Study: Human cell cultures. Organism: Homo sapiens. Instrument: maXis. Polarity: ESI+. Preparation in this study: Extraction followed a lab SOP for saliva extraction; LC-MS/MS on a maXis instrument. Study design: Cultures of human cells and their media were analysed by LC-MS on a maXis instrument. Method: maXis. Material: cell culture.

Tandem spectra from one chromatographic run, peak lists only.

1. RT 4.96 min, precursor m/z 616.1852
175.1287:2
256.8106:3
364.9940:3
483.1272:6
486.1445:2
486.7982:3
496.0955:2
496.1527:3
497.1389:6
497.2086:2
498.1501:27
499.1520:5
524.0150:2
541.1290:2
542.1517:2
543.1003:3
543.1531:3
555.1682:4
557.1695:35
558.1696:13
614.1808:5
616.1791:100

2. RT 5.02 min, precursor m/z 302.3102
83.0555:15
174.8687:13
187.8726:17
210.8873:10
237.9039:9
261.9030:8
274.8808:4
293.9918:3
302.3086:100

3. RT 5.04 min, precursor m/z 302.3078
256.4012:100

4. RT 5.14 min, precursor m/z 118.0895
92.9503:18
112.9588:19
118.0878:100

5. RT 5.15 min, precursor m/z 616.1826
233.0168:11
332.7490:11
359.0522:10
453.0724:13
482.1139:10
483.1458:11
485.1311:16
497.1456:14
498.1455:22
499.1649:14
526.1296:12
527.1461:22
540.1664:9
554.1433:17
556.9435:9
557.1706:34
558.1442:13
571.8336:10
572.1539:26
573.1525:23
614.1620:65
616.1774:100

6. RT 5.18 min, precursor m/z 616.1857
237.0134:21
430.2607:28
443.0967:20
482.1194:21
496.1452:20
497.0858:27
498.1461:60
499.1526:24
500.1551:40
511.1478:32
513.1380:38
515.7794:22
526.1328:28
528.1754:20
557.1542:100
557.8590:24
558.1821:23
572.1371:72
573.1505:46
597.6622:25
614.1685:67
616.1794:69

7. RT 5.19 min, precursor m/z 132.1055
86.0993:15
110.0208:26
115.9622:22
132.1024:100

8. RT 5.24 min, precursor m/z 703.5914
125.0038:7
136.0755:7
137.1322:9
183.0601:7
184.0760:100
193.1489:5
237.1217:6
450.2124:7
468.2717:7
531.2301:4
547.5053:6
554.5917:7
555.2491:3
569.0976:5
574.3530:6
690.2361:20
700.3762:18
701.4998:5
702.0596:4

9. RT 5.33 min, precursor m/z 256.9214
109.0665:31
115.9711:44
117.9642:39
137.9803:18
189.8753:40
192.8735:36
192.9173:34
197.9597:24
208.8903:30
212.8758:29
216.8637:19
221.9044:23
231.9507:23
233.9067:100
235.8653:30
235.8882:30
239.1325:28
246.8998:30
251.9128:63
252.9056:25
253.8539:21
253.9049:19

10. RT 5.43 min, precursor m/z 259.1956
101.0603:30
111.0454:27
113.1348:8
123.1172:4
129.0561:100
130.0600:4
142.9377:3
147.0665:68
148.0680:9
225.8873:4
227.8627:5
240.8960:4
241.1830:4
253.9112:5

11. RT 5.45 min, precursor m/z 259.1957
83.0417:3
101.0597:15
111.0465:22
112.0509:4
113.1333:4
129.0549:100
130.0569:13
147.0655:77
148.0697:7

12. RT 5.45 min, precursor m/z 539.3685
104.1079:3
184.0706:14
281.1731:100
282.1766:16

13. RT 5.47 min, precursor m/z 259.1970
101.0670:16
102.0714:11
111.0403:12
113.1340:19
129.0542:100
129.0828:6
147.0652:100
148.0718:7
149.0861:9
166.0674:6
171.8601:9
189.8677:9
217.0131:7
217.8987:7
225.8888:12
230.8843:7
234.8984:9
235.8895:22
237.8675:7
241.1721:15
254.8796:8
254.9149:10

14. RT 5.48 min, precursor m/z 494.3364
114.0959:4
136.0138:4
166.0570:5
184.0750:100
185.0665:5
186.0675:8
200.1398:4
271.9054:3
272.8064:3
285.8080:5
353.9311:4
390.7489:3
412.7309:4
415.7720:4
445.7936:4
492.3375:8

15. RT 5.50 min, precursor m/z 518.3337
104.1042:57
184.0743:100
185.0685:27
234.9772:15
258.1087:15
258.1283:14
328.0337:11
390.7646:15
393.2080:5
451.2077:12
458.4581:16
466.1975:14
500.2966:27
518.3373:99

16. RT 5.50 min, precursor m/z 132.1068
86.0937:47
112.9672:10
114.9567:12
132.1035:100

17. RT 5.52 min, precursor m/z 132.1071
86.0963:71
114.9581:28
120.0320:8
132.1037:100

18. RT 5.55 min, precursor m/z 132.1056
86.0970:100
98.9652:29
111.0248:53
115.9591:20
123.8383:13
132.1055:65

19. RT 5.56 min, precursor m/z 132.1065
86.0961:100
100.0121:26
112.0221:35
132.1026:55

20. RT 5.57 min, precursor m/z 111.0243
88.0239:73
96.0140:98
100.0174:100
106.0185:76
111.0232:85

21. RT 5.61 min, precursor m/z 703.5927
104.1107:3
163.0241:4
184.0737:100
185.0750:4
310.1620:4
343.1585:3
344.1799:3
530.0967:3

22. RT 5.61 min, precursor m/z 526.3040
181.1119:26
184.0755:38
185.0763:38
287.1593:36
289.0100:38
293.2246:41
303.0706:45
311.1874:44
354.2771:48
375.8971:21
385.2469:49
402.6670:25
410.7844:37
422.7228:42
470.1298:52
481.2179:81
508.2946:36
509.2858:37
520.4240:36
524.2368:48
524.3494:26
526.3056:100

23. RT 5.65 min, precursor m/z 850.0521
103.0522:26
111.0811:31
159.0905:24
184.0820:26
195.1119:40
214.0733:23
230.0721:24
285.0507:28
334.1419:27
342.2307:30
359.1756:22
374.1342:29
529.7663:31
675.9713:40
745.9952:31
792.8824:26
797.8593:51
807.9929:88
809.0098:23
834.9877:30
844.4605:100
850.0610:69

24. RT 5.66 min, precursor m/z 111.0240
91.5077:24
98.0081:28
99.5126:67
100.5115:10
100.5317:7
108.5219:100
109.0165:27

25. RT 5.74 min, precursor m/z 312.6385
91.0556:21
92.0579:18
104.1068:71
124.9994:27
145.0713:21
156.9604:22
158.1002:17
177.0213:23
184.0758:100
185.0716:26
189.0354:17
204.0381:18
209.0125:17
238.9933:23
240.0815:17
256.0218:24
257.9957:17
258.1028:21
259.0263:19
286.9877:17
293.2136:25
303.1357:20

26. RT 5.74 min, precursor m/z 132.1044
86.0985:86
132.1018:100

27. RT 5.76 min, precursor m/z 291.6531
104.1087:100
105.0780:6
119.0900:51
132.9949:21
133.0854:55
163.0206:31
184.0745:77
198.9683:73
202.9309:27
211.0717:40
228.9857:28
234.0745:43
240.1087:48
244.9851:31
249.0823:40
255.0097:53
258.1167:44
259.9954:24
267.0110:54
286.0335:19

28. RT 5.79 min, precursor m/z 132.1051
86.0994:45
109.0043:4
113.9634:12
123.0679:10
132.1020:100

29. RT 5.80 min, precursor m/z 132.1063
86.0969:50
113.9630:28
132.1035:100

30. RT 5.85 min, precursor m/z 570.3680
95.0090:4
166.0720:8
184.0749:100
185.0765:5
218.8290:4
223.0258:3
254.9589:3
257.1001:4
347.9891:4
467.2711:4
534.6599:3
568.3345:3

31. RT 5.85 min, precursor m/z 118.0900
118.0847:100

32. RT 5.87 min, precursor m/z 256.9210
117.9648:23
203.9388:19
215.8852:21
216.8867:26
217.8546:7
228.9043:21
233.9067:100
233.9512:24
234.9342:6
235.8483:27
235.8879:47
253.8888:25

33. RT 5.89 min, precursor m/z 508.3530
104.1099:45
184.0749:100
202.1140:8
217.0691:11
240.0801:10
258.1165:8
326.2276:3
326.7125:4
333.7270:8
334.7267:7
356.9138:13
362.7837:13
392.8165:10
451.9340:11
455.6948:8
473.1721:13
487.0861:7
487.2976:5
491.3556:10
491.7007:6
505.2896:11

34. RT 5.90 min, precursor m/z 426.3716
98.1066:52
153.1283:8
202.0987:100
223.0141:36
239.9998:23
322.0103:59
343.1877:68
381.1367:49
384.9059:29
403.7312:35
405.7995:28
410.2206:33
413.8622:26
424.7629:61

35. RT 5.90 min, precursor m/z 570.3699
104.1086:26
124.9981:4
184.0734:100
185.0768:5
552.3480:6

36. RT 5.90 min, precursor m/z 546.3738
104.1131:4
124.9987:6
156.9855:5
173.1365:3
184.0716:100
185.0725:10
271.0778:3
363.2980:6
391.6645:4
433.3430:3
483.2815:3
507.7966:4
528.3305:3
544.2900:4
544.3547:4

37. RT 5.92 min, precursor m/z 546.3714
81.0240:4
86.0973:6
184.0735:100
185.0619:5
185.0980:5
243.1135:5
274.0583:4
324.2414:4
335.7359:5
366.7046:6
387.7655:4
395.1341:4
492.4533:5
528.3309:3

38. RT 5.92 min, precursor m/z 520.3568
91.0530:19
139.9267:25
146.9803:27
184.0750:67
186.0858:18
259.0544:19
313.2785:20
314.2915:13
340.2760:16
353.8954:25
370.1191:19
410.9652:4
430.7630:18
459.2370:15
459.2695:19
477.0735:20
484.9532:9
486.3413:9
488.2739:5
518.3180:100

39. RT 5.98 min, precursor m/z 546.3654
97.8585:5
104.1090:63
107.0844:5
125.0034:6
166.0662:5
184.0739:100
185.0854:13
256.0546:5
258.0885:11
258.1076:8
363.2652:5
364.2700:9
504.1190:6
521.6842:5
528.3243:4
528.3791:6
529.0845:5
529.3301:6
530.1193:5
530.3416:5
544.3464:5
546.3714:61

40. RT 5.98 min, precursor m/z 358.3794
163.0768:100
195.8743:73
205.2001:57
215.9087:45
223.2285:60
293.8306:58
310.0278:54
315.8451:30
340.3401:61
351.8370:54

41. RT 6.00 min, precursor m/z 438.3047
105.1067:7
155.0140:9
231.9788:10
232.9574:10
240.2554:7
263.0477:5
266.2599:23
266.2844:23
283.2711:5
284.2952:14
297.0624:10
326.1669:9
327.0000:8
360.0473:3
392.3091:7
395.2679:11
397.2514:8
420.2462:7
420.2990:8
438.2997:100

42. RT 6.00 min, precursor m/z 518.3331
104.1101:59
105.1149:13
123.1176:9
125.0027:7
128.1486:6
146.9870:6
147.9886:7
236.2153:6
236.9765:7
240.1103:5
313.2693:21
314.2725:9
330.0367:6
459.2441:100
460.2643:11
477.1053:8
478.3089:6
485.7992:6
515.3048:8
515.8032:6
515.8329:9
516.2797:7

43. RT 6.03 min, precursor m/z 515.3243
104.1079:98
105.1161:10
162.9485:9
163.0127:7
163.0733:8
216.9813:8
225.1462:12
242.9138:12
313.2738:52
324.9428:11
350.1811:10
405.2628:8
415.2097:11
419.2408:9
420.2776:9
430.2313:8
456.7385:9
459.2505:100
460.2534:8
478.2609:8
478.3460:10
487.1014:8

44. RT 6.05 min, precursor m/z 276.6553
93.0719:6
139.0078:6
139.1110:19
149.0237:100
185.1173:19
205.0907:16
210.9579:8
233.9066:6
240.0663:37
270.8789:5

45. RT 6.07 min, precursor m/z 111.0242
100.0073:93
102.0782:21
111.0242:100

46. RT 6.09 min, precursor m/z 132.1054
86.0972:53
113.9665:24
118.9687:5
132.1026:100

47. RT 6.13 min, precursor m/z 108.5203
90.5720:3
98.0119:29
98.5076:26
99.5142:100
100.5131:19

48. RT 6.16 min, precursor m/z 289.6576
93.0659:40
97.1059:19
104.1114:52
109.1023:23
112.9870:21
124.9975:33
147.0018:22
176.9795:18
181.0297:18
183.0354:20
184.0765:100
201.0226:17
240.0976:30
242.9381:19
251.1223:23
252.8545:17
253.1423:24
255.0089:18
256.0234:25
270.9580:16
272.9732:17
274.0269:20

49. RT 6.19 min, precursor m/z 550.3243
104.1068:57
133.9753:27
184.0716:35
185.0765:47
214.9906:34
226.0781:29
273.9897:36
284.0104:26
297.0435:26
378.3798:46
445.6715:31
453.4843:51
462.9939:29
504.3380:33
505.3481:27
509.6820:29
522.3527:100
526.7249:30
527.9920:39
545.7510:31
547.3818:49
550.3317:69

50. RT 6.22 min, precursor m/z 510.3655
104.1081:4
129.0651:12
184.0742:100
185.0656:10
230.8098:10
239.0589:8
258.1083:14
269.8482:13
327.2809:14
328.2969:10
401.1780:10
407.1548:10
450.8191:11
486.1461:11
508.3347:14

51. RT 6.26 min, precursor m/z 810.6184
159.0825:3
166.0622:6
184.0728:100
185.0809:8
210.0600:3
219.2067:4
257.1369:4
325.2341:5
338.2126:5
372.1671:3
471.7078:4
657.3140:4
674.5531:4
695.3350:5
702.8174:4
710.6576:4
783.0577:5
804.4808:9
807.5594:6
807.6299:6
808.5774:18

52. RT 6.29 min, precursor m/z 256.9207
115.9743:39
117.9626:28
135.1164:48
149.0914:10
173.9656:23
190.8568:26
196.9435:26
214.9291:21
215.8819:27
222.1325:33
229.8869:36
233.9057:100
235.8968:29
245.1478:15
253.8819:23

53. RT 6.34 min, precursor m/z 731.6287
184.0751:100
184.1054:4
185.0831:8
186.0772:3
255.1516:4
260.9032:4
290.0698:8
291.0034:4
314.0732:4
353.2369:4
434.6572:5
447.7549:4
477.5607:4
480.3074:5
535.3210:4
547.1862:5
594.3637:4
729.6168:7

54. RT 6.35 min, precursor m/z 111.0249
99.0148:97
100.0124:100

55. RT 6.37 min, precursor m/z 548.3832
104.1058:8
160.0471:5
166.0579:5
181.0254:5
184.0750:100
212.0756:4
246.9171:5
258.0966:4
264.8043:10
309.1154:5
320.8484:6
365.3073:5
436.8816:6
441.2975:5
465.3455:5
470.2211:5
471.7997:4
500.4031:3
505.8160:6
514.3755:4
530.3608:11
537.0010:10

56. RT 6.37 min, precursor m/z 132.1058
86.0957:100
113.9657:41
117.5245:38

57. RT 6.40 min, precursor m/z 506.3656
103.9834:44
104.1079:100
125.0001:43
181.0301:45
184.0695:99
240.0950:45
241.0987:23
349.2777:25
361.1835:46
362.3202:12
367.3300:29
384.8036:26
389.4037:40
391.2424:15
445.1729:16
461.2660:55
473.3329:29
484.8568:14
490.0352:28
492.3461:21
498.1573:32
503.3698:33

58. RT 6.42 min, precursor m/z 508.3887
104.1075:100
125.0072:9
166.0613:6
184.0724:24
240.1065:5
263.1254:3
269.8890:3
327.2867:13
337.1992:6
383.7271:7
398.7841:3
409.7551:5
450.1824:5
462.2639:3
497.1352:4
501.7957:4
502.3309:5
502.6612:6
503.3045:5
506.3458:25

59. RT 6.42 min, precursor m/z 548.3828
95.0050:18
103.9151:15
105.1133:21
116.9652:14
166.9420:12
184.0833:11
218.9391:15
237.1094:13
249.0710:11
302.9463:19
313.1854:22
319.9453:15
346.7386:18
365.7343:10
376.4552:15
382.9141:19
425.9813:15
472.7564:16
531.7997:16
539.5129:17
546.2751:11
548.3837:100

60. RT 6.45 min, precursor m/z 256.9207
102.0950:32
117.9568:41
135.9701:30
192.9150:20
215.8915:47
233.9004:100
234.9749:35
235.9185:5
241.1197:28
249.8651:22
251.9076:66
252.9045:24
255.2318:38

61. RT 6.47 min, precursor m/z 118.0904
118.0867:100
118.3223:7

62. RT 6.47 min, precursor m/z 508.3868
104.1047:66
115.9597:63
133.0891:40
181.0184:50
184.0770:100
221.0869:55
279.2086:56
303.8088:45
321.2483:54
337.0893:20
339.1356:55
398.8686:65
404.0276:65
411.7993:27
436.8071:62
449.2806:34
463.6977:80
467.1811:56
470.7957:41
486.2481:75
490.2990:24
506.3434:76

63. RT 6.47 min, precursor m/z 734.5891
184.0740:100
185.0691:4
354.1646:3
481.1151:3
701.2010:3
731.5955:18
732.5664:11
732.6547:3
